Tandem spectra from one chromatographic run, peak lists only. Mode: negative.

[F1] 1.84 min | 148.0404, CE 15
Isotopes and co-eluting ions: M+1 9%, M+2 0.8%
92.0507 <34> 148.0392 <88> 148.0429 <100>

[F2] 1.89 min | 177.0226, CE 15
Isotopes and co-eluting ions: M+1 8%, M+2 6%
92.0483 <27> 107.0375 <29> 109.0282 <43> 116.0182 <34> 123.9617 <29> 132.0388 <45>
134.0241 <38> 135.0523 <23> 137.0274 <100> 150.0607 <64> 160.0414 <31> 162.0181 <26>
166.0279 <29>

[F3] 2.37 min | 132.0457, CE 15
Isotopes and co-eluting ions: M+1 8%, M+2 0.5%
132.0477 <100>

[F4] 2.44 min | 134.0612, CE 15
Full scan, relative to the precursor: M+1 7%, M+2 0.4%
78.0412 <69> 93.0345 <100> 134.0587 <64>

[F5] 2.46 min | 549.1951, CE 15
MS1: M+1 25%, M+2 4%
127.0501 <8> 145.0606 <19> 163.0772 <28> 164.0770 <4> 207.0664 <82> 208.0652 <4>
208.0776 <5> 212.0005 <8> 222.1259 <7> 231.0776 <5> 240.1359 <6> 241.1200 <5>
248.1033 <4> 263.0244 <7> 263.1034 <6> 287.0216 <100> 288.0262 <15> 309.1071 <13>
369.1437 <6> 371.1361 <5> 518.2199 <7> 521.0361 <4>

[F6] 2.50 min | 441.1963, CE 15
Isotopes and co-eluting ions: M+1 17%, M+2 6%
101.0241 <4> 212.9878 <2> 219.0639 <6> 339.1639 <10> 340.1714 <2> 365.1806 <4>
383.1909 <100> 384.1952 <15> 397.2076 <2> 441.1958 <79>

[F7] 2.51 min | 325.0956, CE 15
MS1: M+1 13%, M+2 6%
63.9620 <15> 71.0132 <6> 80.9645 <16> 85.0320 <4> 90.9854 <100> 91.0921 <9>
92.9823 <8> 106.0420 <21> 107.0502 <17> 129.0305 <4> 134.0383 <5> 134.9765 <5>
169.0154 <4> 173.0214 <64> 174.0287 <5> 178.0345 <4> 178.9656 <64> 227.1200 <4>
240.1709 <8> 243.1247 <21> 285.1827 <9> 325.0945 <66>

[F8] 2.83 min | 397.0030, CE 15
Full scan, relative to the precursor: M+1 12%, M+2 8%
79.9573 <3> 107.0504 <32> 108.0539 <3> 187.0073 <100> 188.0105 <7> 189.0038 <3>

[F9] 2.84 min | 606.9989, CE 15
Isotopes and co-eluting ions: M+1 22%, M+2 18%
79.9575 <2> 107.0503 <12> 187.0073 <100> 188.0101 <9> 189.0031 <3> 397.0022 <26>
398.0058 <5> 398.9986 <2>

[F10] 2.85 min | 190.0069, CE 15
107.0503 <100> 108.0538 <14> 109.0560 <14>

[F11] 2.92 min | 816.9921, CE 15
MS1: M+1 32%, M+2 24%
107.0500 <9> 187.0066 <100> 188.0103 <10> 189.0021 <2> 397.0016 <60> 398.0060 <9>
398.9934 <3> 399.0090 <4>

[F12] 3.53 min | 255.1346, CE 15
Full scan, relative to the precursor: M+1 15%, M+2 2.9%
103.1251 <65> 114.0538 <27> 123.0458 <42> 123.0795 <35> 130.0877 <91> 133.0322 <33>
148.9030 <31> 151.8293 <27> 164.0225 <47> 164.0480 <35> 169.8449 <58> 170.1544 <49>
174.8845 <56> 186.9314 <100> 187.0085 <65>

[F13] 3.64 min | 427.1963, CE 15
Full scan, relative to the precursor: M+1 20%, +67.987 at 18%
89.0232 <13> 99.9250 <11> 109.0170 <15> 113.0231 <16> 161.9117 <10> 183.1003 <14>
183.1038 <28> 187.0076 <18> 200.0337 <10> 217.1612 <11> 226.0188 <14> 229.1601 <15>
255.1595 <15> 289.0687 <11> 291.2010 <14> 299.0388 <11> 351.2152 <81> 351.2237 <17>
352.2165 <16> 352.2273 <12> 381.2257 <100> 427.1959 <99>

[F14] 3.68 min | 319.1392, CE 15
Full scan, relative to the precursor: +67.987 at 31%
72.0030 <36> 85.0301 <95> 124.0033 <85> 143.8638 <51> 155.1046 <82> 165.0517 <72>
175.0775 <100> 176.0719 <41> 187.0053 <95> 189.0219 <49> 209.0694 <59> 209.1547 <69>
209.9693 <85> 226.0238 <56> 230.0141 <72> 230.1978 <49> 239.0508 <46> 250.0863 <46>
253.0572 <62> 276.8041 <51>

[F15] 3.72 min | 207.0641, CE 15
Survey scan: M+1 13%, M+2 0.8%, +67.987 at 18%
126.9945 <100> 135.9647 <80> 139.0751 <36> 162.9574 <39> 172.9003 <44> 207.0637 <41>

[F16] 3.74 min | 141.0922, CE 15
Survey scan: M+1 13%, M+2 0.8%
116.0497 <100> 117.8010 <28>

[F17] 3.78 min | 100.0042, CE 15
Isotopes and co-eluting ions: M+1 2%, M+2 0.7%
99.9282 <100>

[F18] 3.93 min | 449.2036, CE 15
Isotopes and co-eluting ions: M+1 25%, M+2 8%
61.0013 <23> 85.0279 <25> 101.0271 <11> 119.0523 <20> 178.0190 <13> 193.0363 <18>
211.1695 <12> 212.0470 <12> 262.9972 <21> 272.0659 <18> 273.1145 <14> 273.1693 <54>
273.1771 <17> 274.1125 <11> 331.1813 <15> 367.2110 <12> 383.0959 <14> 383.1282 <39>
390.2190 <17> 409.1361 <11> 409.1571 <15> 449.2026 <100>

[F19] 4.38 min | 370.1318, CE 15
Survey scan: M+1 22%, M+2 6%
89.0237 <2> 101.9412 <4> 113.0217 <3> 124.0080 <2> 131.8955 <3> 143.0511 <3>
149.0616 <2> 149.1530 <2> 153.9605 <3> 159.0272 <3> 191.9201 <2> 194.0218 <5>
197.1151 <5> 198.1113 <3> 220.0639 <44> 251.1311 <3> 254.1139 <2> 257.1631 <3>
269.1282 <3> 292.1560 <5> 368.1524 <2> 370.1334 <100>

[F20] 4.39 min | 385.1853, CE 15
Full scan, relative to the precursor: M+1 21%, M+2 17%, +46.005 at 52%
96.9589 <14> 113.0232 <21> 124.0073 <34> 133.0152 <14> 137.0245 <13> 150.0293 <22>
156.0965 <12> 166.0298 <13> 167.0333 <53> 180.0414 <74> 181.1455 <12> 195.0672 <71>
209.1162 <16> 222.0443 <14> 225.8689 <16> 226.8665 <12> 227.8801 <26> 235.0964 <41>
250.1176 <52> 269.1496 <23> 299.3368 <12> 385.1866 <100>

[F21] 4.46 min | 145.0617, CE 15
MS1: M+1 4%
88.6735 <100> 97.1306 <41> 111.4287 <44> 128.0265 <41>

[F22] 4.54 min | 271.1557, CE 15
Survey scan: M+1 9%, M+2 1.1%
74.0241 <18> 84.0439 <10> 102.0747 <9> 109.0401 <16> 110.0433 <24> 123.0822 <11>
127.0514 <100> 128.0336 <29> 128.0546 <71> 129.0384 <66> 140.1080 <24> 141.1129 <40>
142.1142 <13> 145.0623 <86> 146.0653 <19> 147.0651 <10> 147.0683 <19> 158.0660 <10>
207.1501 <15> 208.1534 <65> 209.1576 <7> 252.1455 <16>

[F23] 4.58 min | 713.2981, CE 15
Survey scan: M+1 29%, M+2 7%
113.0240 <3> 345.1546 <100> 346.1582 <15> 347.1608 <2> 713.2974 <94>

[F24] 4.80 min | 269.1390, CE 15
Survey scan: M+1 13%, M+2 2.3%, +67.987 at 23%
83.9337 <22> 109.0405 <12> 109.0659 <11> 123.9646 <13> 130.0579 <11> 135.0444 <49>
139.0419 <13> 139.1087 <21> 142.1224 <10> 145.0638 <17> 149.0971 <10> 149.1010 <17>
152.1201 <40> 163.0383 <61> 163.0436 <24> 176.8792 <15> 178.0625 <100> 194.1280 <18>
201.1120 <10> 209.0833 <14> 226.8810 <14> 254.8400 <10>

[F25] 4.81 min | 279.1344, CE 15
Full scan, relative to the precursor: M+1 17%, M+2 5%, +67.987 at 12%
108.0457 <68> 114.9369 <79> 213.1526 <54> 237.0519 <64> 239.0505 <100> 261.8435 <75>
263.0916 <54> 264.9892 <64>

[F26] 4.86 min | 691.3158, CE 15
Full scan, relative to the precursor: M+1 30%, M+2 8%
113.0245 <2> 345.1544 <100> 346.1580 <19> 347.1607 <3>

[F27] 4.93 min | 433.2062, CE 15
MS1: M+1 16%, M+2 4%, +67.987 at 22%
75.0061 <100> 151.1124 <31> 162.9574 <35> 187.1301 <66> 202.9930 <47> 208.8627 <55>
225.8667 <71> 229.8689 <40> 234.8238 <81> 237.0504 <89> 243.8795 <35> 255.1691 <31>
260.8859 <32> 276.0624 <45> 278.1076 <50> 291.9958 <37> 306.1768 <45> 322.8596 <84>
337.0623 <35> 352.2358 <66> 387.1834 <42> 389.0719 <44>

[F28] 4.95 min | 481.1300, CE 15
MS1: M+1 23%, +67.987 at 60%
132.9599 <53> 135.0467 <100> 163.0383 <51> 187.1126 <53> 197.0057 <67> 217.0467 <45>
218.0822 <49> 221.0854 <58> 238.0815 <85> 241.0551 <40> 255.0313 <64> 261.2522 <65>
281.1749 <58> 285.7574 <42> 307.1530 <95> 331.1085 <64> 345.1543 <80> 346.1532 <42>
346.1617 <45> 396.1173 <42> 399.9511 <44> 413.1349 <45>

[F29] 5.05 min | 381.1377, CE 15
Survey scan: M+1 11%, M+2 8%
96.9603 <7> 99.9246 <4> 112.9817 <5> 136.9221 <4> 150.8079 <9> 150.9152 <3>
157.0165 <5> 160.8905 <3> 185.0964 <3> 189.0576 <7> 201.1135 <12> 205.0855 <3>
205.8638 <4> 216.1038 <4> 244.1548 <3> 247.0887 <6> 269.1645 <4> 271.1662 <4>
292.0235 <5> 311.8081 <4> 315.2223 <6> 381.1367 <100>

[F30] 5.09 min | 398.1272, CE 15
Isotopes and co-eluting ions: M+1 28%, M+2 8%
59.0136 <3> 95.0500 <14> 107.0516 <3> 121.0628 <4> 122.0403 <3> 137.0973 <4>
148.0520 <5> 150.9148 <3> 162.1011 <5> 187.0098 <4> 209.8668 <4> 217.0878 <4>
218.0897 <8> 219.0670 <4> 226.8989 <3> 234.1128 <4> 287.8546 <4> 318.1714 <100>
319.1726 <19> 320.1461 <6> 321.1521 <3> 398.1284 <52>

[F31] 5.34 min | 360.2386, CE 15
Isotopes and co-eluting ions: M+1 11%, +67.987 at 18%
71.0122 <54> 87.0121 <52> 98.0607 <52> 131.0345 <87> 147.0844 <35> 174.9039 <33>
202.8950 <48> 202.9293 <52> 212.0031 <100> 224.9371 <33> 228.1538 <37> 230.9048 <43>
245.8586 <46> 279.0353 <78> 283.1045 <72> 315.2355 <33> 360.2422 <65>

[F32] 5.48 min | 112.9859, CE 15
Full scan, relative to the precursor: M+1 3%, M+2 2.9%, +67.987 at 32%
74.1410 <100> 94.8850 <58> 99.3149 <55> 99.9252 <58>

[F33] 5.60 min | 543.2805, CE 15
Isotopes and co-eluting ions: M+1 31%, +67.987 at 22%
85.0290 <1> 113.0245 <2> 337.2386 <1> 425.2526 <1> 461.1435 <1> 525.2689 <2>
543.2808 <100>

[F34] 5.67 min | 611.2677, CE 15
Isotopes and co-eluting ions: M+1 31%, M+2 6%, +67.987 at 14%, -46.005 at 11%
116.9279 <26> 144.9615 <35> 166.9102 <27> 227.8823 <66> 230.9185 <54> 265.0614 <45>
265.1059 <27> 308.0953 <37> 310.8907 <31> 319.0973 <61> 325.1275 <28> 350.2360 <25>
370.1497 <46> 443.0739 <38> 473.1421 <35> 496.1312 <37> 532.1562 <28> 545.1652 <25>
565.2699 <100> 566.2686 <39> 566.9050 <37> 593.1004 <47>

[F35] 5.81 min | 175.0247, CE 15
58.5158 <37> 72.6088 <26> 86.9777 <100> 146.9606 <48>

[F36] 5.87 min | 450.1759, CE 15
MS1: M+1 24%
85.0291 <47> 112.9866 <21> 152.0248 <19> 159.0484 <43> 161.0634 <32> 187.1148 <45>
210.1271 <25> 270.8889 <22> 273.1684 <37> 273.1970 <22> 273.2065 <100> 274.1374 <32>
275.1223 <24> 276.1564 <26> 277.1451 <37> 308.0270 <21> 317.1136 <25> 323.0621 <23>
385.1761 <22> 393.1480 <36> 403.0111 <58> 406.0145 <22>

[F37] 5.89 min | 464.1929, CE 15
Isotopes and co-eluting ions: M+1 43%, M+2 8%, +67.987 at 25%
116.9301 <44> 130.9659 <86> 131.1156 <42> 143.1085 <73> 146.9651 <49> 165.0533 <79>
168.1013 <51> 173.0920 <41> 191.0025 <100> 200.9396 <45> 213.0245 <70> 265.1048 <58>
283.1208 <42> 339.0237 <48> 344.9917 <73> 346.9837 <58> 348.0182 <44> 352.0204 <78>
358.2108 <44> 383.0132 <45> 387.2721 <58> 397.1795 <79>

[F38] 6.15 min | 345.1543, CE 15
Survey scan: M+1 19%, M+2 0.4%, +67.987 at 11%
72.0177 <50> 101.0268 <100> 106.9835 <70> 113.0248 <80> 124.0088 <98> 139.1181 <50>
167.9197 <57> 177.0230 <52> 189.0570 <55> 206.0926 <55> 208.1086 <52> 217.1656 <100>
218.1619 <52> 222.0946 <57> 230.0480 <61> 236.0578 <80> 243.1239 <59> 253.1023 <66>
257.1248 <55> 301.2027 <59> 345.1501 <51> 345.1579 <68>

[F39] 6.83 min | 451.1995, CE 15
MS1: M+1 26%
80.9643 <6> 120.9368 <2> 203.1409 <2> 229.1217 <3> 231.1402 <2> 243.1219 <2>
249.1134 <3> 275.1306 <2> 275.1661 <3> 277.1398 <7> 279.1542 <4> 291.2267 <3>
325.2552 <2> 333.1709 <3> 343.2650 <5> 357.1659 <3> 389.2688 <6> 405.2639 <4>
407.2791 <100> 408.2827 <16> 433.2071 <3> 451.1970 <48>

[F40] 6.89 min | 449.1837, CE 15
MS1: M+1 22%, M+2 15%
99.9258 <4> 116.0124 <5> 149.0620 <5> 209.1177 <5> 215.1729 <5> 219.0488 <7>
255.1262 <4> 271.2069 <13> 275.1306 <5> 277.1449 <5> 295.2100 <6> 331.1811 <10>
333.1737 <5> 351.0089 <5> 358.1647 <4> 386.2920 <4> 403.2470 <5> 405.2646 <25>
406.2599 <4> 407.2796 <100> 411.2088 <6> 449.1844 <18>

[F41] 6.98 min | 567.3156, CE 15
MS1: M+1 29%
85.0310 <9> 96.9591 <7> 116.9284 <11> 153.0063 <10> 183.1064 <8> 189.9717 <19>
275.0278 <10> 319.0319 <8> 324.1087 <6> 367.0166 <9> 367.1525 <10> 390.2747 <11>
391.2782 <10> 393.2550 <7> 394.2955 <6> 471.2579 <7> 476.5758 <7> 501.3015 <9>
511.2904 <7> 523.1144 <7> 549.3096 <7> 567.3134 <100>

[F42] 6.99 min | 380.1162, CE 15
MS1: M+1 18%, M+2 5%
82.9701 <11> 104.0606 <8> 110.0313 <6> 149.0549 <6> 161.0608 <17> 170.0689 <6>
178.1277 <11> 185.0598 <13> 188.0456 <6> 191.9691 <7> 212.0469 <7> 213.0544 <8>
239.9925 <7> 243.0894 <6> 254.1189 <7> 298.1454 <67> 299.1464 <100> 300.1437 <6>
300.1527 <25> 301.1142 <8> 302.1761 <100> 303.1778 <16>

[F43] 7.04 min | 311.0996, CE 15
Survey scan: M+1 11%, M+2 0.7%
79.9570 <17> 80.9643 <18> 82.9608 <16> 122.0384 <14> 139.1091 <14> 159.8909 <23>
183.0132 <100> 184.0172 <27> 184.1433 <24> 197.0329 <22> 197.0454 <30> 197.1513 <18>
201.8527 <14> 205.1253 <17> 207.1758 <20> 221.1595 <15> 225.1371 <14> 227.1280 <27>
241.2155 <14> 251.2029 <23> 295.1912 <32> 302.8915 <20>

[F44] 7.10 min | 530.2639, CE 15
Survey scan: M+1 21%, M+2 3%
245.1176 <3> 449.3094 <8> 450.3136 <2> 465.1350 <3> 465.2483 <100> 466.2513 <11>

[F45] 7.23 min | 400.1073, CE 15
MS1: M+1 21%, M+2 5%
90.9902 <6> 107.0425 <5> 108.0455 <88> 108.1219 <5> 110.0524 <7> 112.9864 <5>
152.0361 <100> 163.0597 <5> 183.1786 <9> 205.0840 <9> 213.1821 <6> 219.1262 <5>
226.1039 <5> 231.9957 <17> 233.9944 <5> 299.1905 <12> 320.1856 <7> 355.2556 <9>
356.2546 <8> 381.1041 <5> 384.2864 <12> 400.1089 <88>

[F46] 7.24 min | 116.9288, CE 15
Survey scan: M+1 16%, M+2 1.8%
99.9259 <100> 100.1392 <31> 100.9259 <31> 101.9254 <39>

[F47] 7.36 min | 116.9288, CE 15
67.3673 <46> 99.9221 <64> 99.9266 <96> 116.9259 <100>

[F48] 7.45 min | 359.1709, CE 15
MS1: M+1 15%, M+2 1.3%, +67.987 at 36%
78.9586 <33> 167.1424 <55> 183.1407 <79> 185.1510 <55> 203.0642 <36> 206.8988 <88>
207.1771 <38> 213.1704 <57> 217.1533 <100> 222.8157 <40> 257.1562 <43> 268.1331 <57>
277.1929 <48> 287.1490 <62> 287.2010 <38> 291.1565 <79> 295.1475 <52> 315.1906 <36>
339.0003 <43>

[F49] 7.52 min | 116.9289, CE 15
99.9264 <97> 99.9794 <16> 100.9319 <17> 101.9253 <25> 108.9678 <44> 116.9256 <15>
116.9304 <100>

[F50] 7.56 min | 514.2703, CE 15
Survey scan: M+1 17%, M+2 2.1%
74.0249 <2> 96.9596 <3> 387.3099 <3> 388.3189 <2> 389.3264 <8> 432.3121 <29>
433.3154 <100> 434.3164 <24> 435.3224 <3> 471.2350 <2> 471.2451 <2> 472.2450 <3>
514.2713 <62>

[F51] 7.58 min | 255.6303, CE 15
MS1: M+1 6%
79.9575 <28> 92.0150 <30> 116.9295 <70> 138.0182 <29> 149.9078 <18> 167.1453 <26>
172.0392 <23> 175.1473 <20> 183.8515 <22> 186.0337 <42> 195.1749 <100> 196.1804 <23>
211.1705 <69>

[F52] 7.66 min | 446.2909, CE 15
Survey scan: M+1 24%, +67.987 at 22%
78.9599 <32> 113.0274 <22> 124.0088 <23> 148.9999 <80> 158.9223 <15> 158.9280 <15>
167.8641 <16> 179.0130 <17> 197.1503 <16> 205.1614 <35> 269.2119 <27> 272.9158 <14>
311.0585 <14> 325.1927 <17> 358.1366 <27> 401.2881 <16> 417.3033 <27> 421.6726 <46>
429.2983 <17> 431.1051 <100> 432.1647 <34> 446.2859 <94>

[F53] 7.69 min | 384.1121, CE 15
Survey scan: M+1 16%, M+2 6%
79.9563 <19> 112.9845 <78> 134.0251 <18> 152.0164 <20> 174.9379 <14> 177.1638 <21>
206.8458 <31> 209.1551 <18> 209.1612 <16> 211.1733 <25> 221.1471 <20> 243.8784 <14>
244.0730 <15> 249.1230 <35> 260.1631 <17> 284.1955 <29> 295.9472 <26> 304.1495 <23>
319.1873 <35> 325.1849 <38> 325.9018 <27> 384.1118 <100>

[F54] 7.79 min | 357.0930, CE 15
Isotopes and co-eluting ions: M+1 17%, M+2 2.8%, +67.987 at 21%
99.9258 <35> 100.9348 <29> 112.9284 <43> 171.0805 <96> 173.0959 <92> 221.1544 <29>
224.9422 <35> 240.8321 <45> 276.1555 <31> 278.2210 <33> 293.1786 <37> 302.1205 <100>
303.1663 <71>

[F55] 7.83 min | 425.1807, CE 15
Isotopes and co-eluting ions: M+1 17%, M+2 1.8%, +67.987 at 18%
100.9240 <27> 116.0120 <41> 136.9145 <34> 150.0888 <35> 152.9034 <48> 214.9951 <25>
235.1701 <27> 237.2184 <45> 269.9936 <34> 274.8841 <86> 275.0852 <79> 276.1227 <32>
279.8301 <27> 283.1097 <50> 301.7772 <38> 335.2606 <34> 338.1732 <34> 381.0994 <100>
381.1592 <30> 407.2754 <62>

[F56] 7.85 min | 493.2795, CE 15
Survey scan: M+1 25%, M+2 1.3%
123.0096 <4> 159.0795 <4> 176.8571 <3> 179.8561 <5> 190.8533 <4> 220.8640 <6>
225.1098 <4> 235.1517 <6> 250.1529 <2> 256.8203 <4> 293.1818 <2> 302.1136 <3>
320.8108 <8> 351.1053 <4> 359.3996 <4> 361.2607 <4> 409.1637 <3> 448.0869 <4>
449.3434 <4> 459.8102 <4> 474.6503 <3> 493.2829 <100>

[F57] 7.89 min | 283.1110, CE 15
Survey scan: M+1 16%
96.9616 <4> 99.9258 <12> 146.0454 <5> 149.9075 <7> 150.9078 <3> 159.8916 <4>
163.9050 <5> 203.0357 <3> 212.0270 <3> 224.0466 <3> 237.0293 <4> 241.7762 <3>
244.8311 <3> 247.8184 <3> 251.0475 <33> 252.0533 <13> 253.0648 <6> 254.0686 <5>
267.0794 <100> 268.0832 <32> 268.0898 <14> 283.1096 <78>

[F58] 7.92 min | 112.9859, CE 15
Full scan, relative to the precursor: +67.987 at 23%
99.9269 <100>

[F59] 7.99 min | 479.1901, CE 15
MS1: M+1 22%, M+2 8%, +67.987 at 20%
55.0100 <100> 84.0240 <86> 90.9298 <41> 99.9257 <59> 175.0266 <45> 206.8947 <57>
207.0677 <45> 230.8945 <48> 235.1716 <70> 243.8201 <66> 265.0662 <34> 274.8859 <34>
302.8180 <50> 306.8239 <52> 309.1182 <89> 368.3029 <34> 371.2176 <41> 399.0473 <48>
418.3628 <52> 426.2223 <61> 437.1948 <39> 463.2943 <61>

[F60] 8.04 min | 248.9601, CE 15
96.9616 <48> 100.9347 <71> 152.8731 <65> 168.0793 <100> 207.8642 <48>

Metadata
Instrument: Waters SYNAPT G2-S
